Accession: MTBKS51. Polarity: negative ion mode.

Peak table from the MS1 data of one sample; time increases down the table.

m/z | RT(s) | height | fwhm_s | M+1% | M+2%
100.939 | 3 | 5.1e0 | 5 | - | -
207.972 | 5 | 2.0e0 | 4 | - | -
104.927 | 5 | 3.0e0 | 4 | - | -
221.851 | 5 | 3.0e0 | 5 | - | -
173.872 | 6 | 1.5e1 | 5 | - | -
160.891 | 6 | 7.8e0 | 4 | - | -
132.869 | 6 | 3.0e0 | 5 | - | -
178.977 | 6 | 1.2e1 | 8 | - | -
542.764 | 7 | 2.0e0 | 3 | - | -
123.902 | 7 | 2.0e0 | 3 | - | -
102.947 | 7 | 2.4e1 | 13 | - | -
180.898 | 7 | 9.1e0 | 5 | - | -
229.021 | 7 | 6.1e0 | 3 | - | -
115.929 | 7 | 3.0e0 | 4 | - | -
183.013 | 8 | 2.0e1 | 7 | - | -
117.934 | 8 | 5.1e0 | 4 | - | -
132.869 | 8 | 3.0e0 | 5 | - | -
158.894 | 9 | 3.0e0 | 3 | - | -
270.853 | 9 | 4.2e0 | 3 | - | -
103.921 | 10 | 1.3e1 | 3 | - | -
159.888 | 12 | 5.1e0 | 3 | - | -
190.928 | 13 | 1.8e1 | 7 | - | -
161.890 | 13 | 6.1e0 | 5 | - | -
136.867 | 13 | 2.1e0 | 6 | - | -
172.861 | 14 | 4.1e0 | 4 | - | -
164.895 | 15 | 4.6e0 | 7 | - | -
116.929 | 15 | 1.5e1 | 5 | - | -
163.926 | 15 | 4.1e0 | 6 | - | -
146.937 | 16 | 1.8e1 | 4 | - | -
352.840 | 16 | 3.0e0 | 5 | - | -
134.988 | 16 | 1.5e1 | 3 | - | -
138.010 | 16 | 3.0e0 | 5 | - | -
117.926 | 17 | 3.2e0 | 4 | - | -
173.867 | 18 | 8.1e0 | 4 | - | -
190.927 | 18 | 1.7e1 | 6 | - | -
118.992 | 19 | 1.5e1 | 5 | - | -
152.903 | 19 | 6.1e0 | 2 | - | -
182.889 | 19 | 4.1e0 | 4 | - | -
183.012 | 20 | 1.5e1 | 9 | - | -
229.015 | 21 | 6.1e0 | 6 | - | -
